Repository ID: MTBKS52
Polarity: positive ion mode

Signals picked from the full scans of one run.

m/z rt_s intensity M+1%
507.286 873 2.1e1 -
466.273 873 1.8e1 -
494.487 873 1.6e1 -
117.978 874 9.1e0 -
688.689 874 8.1e0 -
165.998 874 1.6e1 -
554.585 874 8.1e0 -
549.523 874 7.1e0 -
621.617 874 6.1e0 -
575.421 874 6.1e0 -
302.987 875 2.2e1 -
480.473 875 1.7e1 -
608.620 875 1.2e1 -
553.572 875 5.1e0 -
225.000 875 9.3e0 -
470.496 875 9.1e0 -
245.891 876 2.7e1 -
467.287 876 2.0e1 -
142.992 876 1.9e1 -
565.574 876 7.5e0 -
256.273 876 3.1e1 -
113.022 876 2.6e1 -
466.438 876 2.0e1 -
165.990 876 1.4e1 -
570.473 877 9.1e0 -
485.298 877 1.6e1 -
648.612 877 1.1e1 -
602.578 877 1.0e1 -
157.001 877 6.1e0 -
556.477 877 6.1e0 -
246.882 877 5.1e0 -
449.271 878 1.4e1 -
508.500 878 1.3e1 -
101.511 878 1.1e1 -
539.201 878 2.3e1 -
478.455 878 7.1e0 -
650.678 879 6.3e0 -
241.885 879 1.9e1 -
578.580 879 1.1e1 -
149.030 879 1.0e1 -
568.601 879 9.1e0 -
147.958 879 5.1e0 -
536.537 880 1.5e1 -
655.349 880 1.2e1 -
125.971 880 1.1e1 -
101.969 880 8.1e0 -
507.281 880 2.0e1 -
505.258 880 1.7e1 -
682.366 880 1.3e1 -
660.302 880 8.1e0 -
102.097 880 6.1e0 -
223.999 881 3.7e1 -
112.519 881 3.2e1 -
138.979 881 2.2e1 -
590.572 881 1.4e1 -
367.625 881 9.1e0 -
156.991 881 6.2e0 -
142.998 881 2.1e1 -
780.272 881 1.0e1 -
646.661 881 9.1e0 -
114.017 882 9.4e0 -
544.475 882 9.1e0 -
484.500 882 8.1e0 -
101.963 882 7.1e0 -
241.894 882 2.2e1 -
314.286 882 1.9e1 -
100.018 882 1.7e1 -
468.456 882 1.7e1 -
244.890 882 1.4e1 -
466.276 883 1.8e1 -
634.634 883 1.4e1 -
498.529 883 1.3e1 -
496.481 883 1.2e1 -
186.989 884 3.8e1 -
101.074 884 3.3e1 -
466.444 884 1.8e1 -
448.270 884 1.4e1 -
286.916 884 2.0e1 -
610.631 884 7.5e0 -
589.583 884 7.1e0 -
625.671 884 6.2e0 -
160.979 884 5.1e0 -
559.504 884 4.1e0 -
566.568 885 1.4e1 -
137.968 885 1.0e1 -
183.967 885 9.1e0 -
580.585 885 1.4e1 -
478.455 885 1.0e1 -
167.989 885 5.1e0 -
256.921 886 1.1e1 -
530.468 886 5.1e0 -
141.959 886 2.1e1 -
604.584 886 1.3e1 -
581.602 886 7.1e0 -
101.969 886 7.1e0 -
662.661 886 5.1e0 -
284.920 887 3.0e1 -
270.103 887 1.8e1 -
125.973 887 8.1e0 -
611.532 887 6.1e0 -
566.589 887 2.2e1 -
512.519 887 1.5e1 -
676.682 887 1.2e1 -
546.495 887 1.0e1 -
612.582 887 8.7e0 -
223.995 888 3.1e1 -
101.016 888 1.3e1 -
506.467 888 1.3e1 -
114.023 888 1.1e1 -
588.540 888 9.1e0 -
706.743 888 4.1e0 -
522.512 888 2.1e1 -
592.581 889 1.8e1 -
112.519 889 3.5e1 -
142.998 889 2.3e1 -
590.571 889 1.8e1 -
338.350 889 1.2e1 -
572.540 889 1.1e1 -
556.611 889 6.1e0 -
422.400 889 5.8e0 -
101.010 890 1.3e1 -
523.516 890 9.2e0 -
314.289 890 1.4e1 -
644.618 890 1.2e1 -
621.619 890 6.5e0 -
282.284 891 4.5e1 -
536.528 891 2.9e1 -
480.472 891 1.4e1 -
138.984 892 2.2e1 -
182.194 892 6.1e0 -
282.292 892 4.6e1 -
594.610 892 1.7e1 -
160.980 892 9.1e0 -
142.993 893 3.2e1 -
593.598 893 1.2e1 -
644.635 893 1.1e1 -
617.602 893 9.8e0 -
674.672 893 1.6e1 -
715.196 893 1.3e1 -
594.594 894 2.1e1 -
512.522 894 1.3e1 -
113.520 894 9.1e0 -
496.487 894 2.4e1 -
508.502 894 2.3e1 -
536.537 894 2.1e1 -
620.633 894 1.8e1 -
567.579 894 1.4e1 -
478.447 894 1.2e1 -
102.132 894 1.1e1 -
225.004 894 1.0e1 -
223.992 895 4.1e1 -
456.452 895 1.2e1 -
615.587 895 6.3e0 -
592.595 896 2.1e1 -
157.000 896 1.5e1 -
102.511 896 1.1e1 -
564.565 897 1.7e1 -
506.487 897 2.1e1 -
661.638 897 9.1e0 -
115.967 898 3.8e1 -
548.525 898 2.4e1 -
608.631 898 2.4e1 -
927.249 898 1.1e1 -
619.611 898 9.8e0 -
186.991 898 4.3e1 -
553.541 898 1.0e1 -
469.461 898 8.1e0 -
616.600 899 2.1e1 -
114.019 899 2.1e1 -
302.909 899 1.4e1 -
304.903 899 8.1e0 -
149.032 899 1.4e1 -
690.676 899 1.1e1 -
712.662 899 4.1e0 -
241.893 900 2.8e1 -
453.787 900 2.2e1 -
117.964 900 1.6e1 -
659.630 900 1.1e1 -
663.681 900 1.0e1 -
284.920 900 4.4e1 -
494.481 900 2.5e1 -
102.129 900 1.7e1 -
102.508 900 8.7e0 -
495.476 900 8.1e0 -
552.562 901 2.1e1 -
313.912 901 1.9e1 -
113.520 901 1.3e1 -
131.533 901 9.1e0 -
103.957 901 1.2e1 -
111.845 901 1.0e1 -
313.280 902 4.4e1 -
507.276 902 3.1e1 -
156.995 902 2.5e1 -
110.022 902 2.4e1 -
542.548 902 1.1e1 -
631.603 902 9.9e0 -
728.711 902 7.1e0 -
136.027 902 5.1e0 -
256.921 902 3.2e1 -
526.534 902 2.6e1 -
518.473 902 1.4e1 -
715.207 902 1.3e1 -
100.475 902 4.2e0 -
540.552 903 2.3e1 -
574.552 903 2.0e1 -
154.969 903 9.9e0 -
522.513 903 3.1e1 -
590.565 904 2.0e1 -
518.486 904 1.6e1 -
555.584 904 1.4e1 -
506.482 904 2.3e1 -
273.176 904 1.0e1 -
314.279 904 9.1e0 -
111.282 904 8.1e0 -
131.536 905 7.1e0 -
167.996 905 1.1e1 -
109.027 905 5.1e0 -
241.895 906 3.2e1 -
524.519 906 3.0e1 -
637.677 906 1.5e1 -
468.470 906 1.4e1 -
258.913 906 1.4e1 -
521.504 906 1.1e1 -
661.678 906 8.1e0 -
142.993 906 3.3e1 -
498.510 906 2.5e1 -
113.972 906 2.0e1 -
178.995 906 1.3e1 -
505.261 906 9.1e0 -
165.997 907 3.3e1 -
634.635 907 2.7e1 -
114.022 907 2.6e1 -
620.619 907 2.1e1 -
644.633 907 1.7e1 -
523.514 907 1.3e1 -
147.957 907 9.1e0 -
507.277 907 3.8e1 -
117.967 907 2.5e1 -
604.598 907 2.0e1 -
512.524 907 1.7e1 -
188.990 907 1.0e1 -
534.509 908 3.5e1 -
606.606 908 2.6e1 -
541.211 908 2.1e1 -
656.620 908 1.7e1 -
555.567 908 1.5e1 -
185.990 908 1.4e1 -
142.997 908 3.8e1 -
622.630 908 2.4e1 -
100.962 908 2.4e1 -
635.630 908 1.5e1 -
510.516 909 3.0e1 -
546.509 909 1.8e1 -
182.197 909 1.6e1 -
745.641 909 1.0e1 -
101.512 909 4.0e1 -
101.013 909 3.2e1 -
664.669 909 1.6e1 -
565.556 909 1.6e1 -
109.522 909 1.0e1 -
112.974 909 9.1e0 -
114.019 910 3.0e1 -
508.501 910 2.9e1 -
608.619 910 2.7e1 -
604.584 910 2.7e1 -
117.963 910 2.1e1 -
113.970 910 1.7e1 -
313.920 910 1.6e1 -
549.526 910 1.6e1 -
625.653 910 1.3e1 -
105.961 910 9.9e0 -
187.983 910 7.1e0 -
496.486 910 3.0e1 -
484.502 910 2.2e1 -
660.661 910 2.0e1 -
137.973 910 1.9e1 -
480.464 910 1.7e1 -
553.557 910 1.5e1 -
637.315 910 1.4e1 -
509.482 910 1.2e1 -
530.486 910 1.2e1 -
157.092 910 7.6e0 -
616.605 911 2.8e1 -
672.657 911 2.1e1 -
116.977 911 5.1e0 -
522.510 911 3.8e1 -
468.463 911 1.6e1 -
623.620 911 1.4e1 -
671.643 911 1.1e1 -
613.683 911 9.1e0 -
581.587 912 1.3e1 -
471.482 912 8.1e0 -
302.994 912 6.1e0 -
241.891 912 2.0e1 -
664.696 912 1.9e1 -
482.491 912 1.5e1 -
647.640 912 1.0e1 -
247.884 912 8.1e0 -
338.348 913 2.8e1 -
103.961 913 2.0e1 -
550.537 913 3.6e1 -
568.588 913 2.9e1 -
537.522 913 2.0e1 -
650.660 913 2.0e1 -
302.905 913 1.5e1 -
500.530 913 1.2e1 -
215.893 913 1.1e1 -
564.555 914 3.4e1 -
606.592 914 3.1e1 -
596.618 914 2.8e1 -
565.567 914 1.8e1 -
593.592 914 1.6e1 -
147.956 914 1.2e1 -
149.035 914 1.1e1 -
313.279 914 3.7e1 -
636.656 914 2.6e1 -
117.963 914 2.5e1 -
539.554 914 2.0e1 -
707.640 914 5.1e0 -
590.578 915 2.9e1 -
453.795 915 3.6e1 -
526.544 915 2.5e1 -
498.511 915 2.4e1 -
136.028 915 9.1e0 -
272.887 915 7.9e0 -
562.538 916 3.5e1 -
482.462 916 2.3e1 -
551.539 916 1.8e1 -
171.153 916 8.0e0 -
550.547 916 4.6e1 -
102.511 916 1.4e1 -
476.419 916 8.4e0 -
282.228 916 4.1e0 -
586.551 917 1.7e1 -
927.271 917 1.4e1 -
101.972 917 1.3e1 -
524.528 917 4.3e1 -
578.572 917 4.2e1 -
145.959 917 4.1e1 -
576.557 917 3.7e1 -
540.564 917 3.3e1 -
635.627 917 1.3e1 -
533.507 917 1.2e1 -
113.516 917 1.1e1 -
589.247 917 7.1e0 -
596.610 918 2.9e1 -
167.988 918 1.4e1 -
573.511 918 1.0e1 -
188.984 918 9.1e0 -
513.863 918 7.1e0 -
112.766 918 5.1e0 -
604.592 918 3.3e1 -
588.560 918 2.6e1 -
558.511 918 1.8e1 -
102.134 918 1.7e1 -
286.914 918 1.6e1 -
582.208 918 9.1e0 -
643.618 918 9.1e0 -
315.816 918 7.4e0 -
109.524 918 6.2e0 -
101.014 919 3.2e1 -
630.601 919 2.3e1 -
523.505 919 2.0e1 -
715.207 919 1.8e1 -
114.023 919 1.7e1 -
645.620 919 1.5e1 -
427.312 919 1.2e1 -
584.500 919 1.2e1 -
582.603 919 2.8e1 -
313.285 919 2.4e1 -
658.637 919 1.8e1 -
700.684 919 1.3e1 -
541.558 919 1.2e1 -
600.534 919 1.0e1 -
595.620 920 1.3e1 -
172.993 920 1.0e1 -
639.174 920 1.0e1 -
304.889 920 9.1e0 -
594.606 920 3.3e1 -
560.528 920 3.0e1 -
482.485 920 2.2e1 -
567.581 920 2.2e1 -
466.432 920 1.8e1 -
480.452 920 1.7e1 -
125.977 920 1.0e1 -
109.529 920 6.1e0 -
662.666 921 2.8e1 -
117.969 921 1.8e1 -
102.131 921 1.6e1 -
167.996 921 1.4e1 -
113.522 921 1.1e1 -
634.640 921 4.2e1 60
146.983 921 3.0e1 -
313.914 921 1.9e1 -
100.957 921 1.7e1 -
183.964 921 1.6e1 -
698.661 921 1.6e1 -
565.554 921 1.6e1 -
711.651 921 1.1e1 -
637.321 921 6.8e0 -
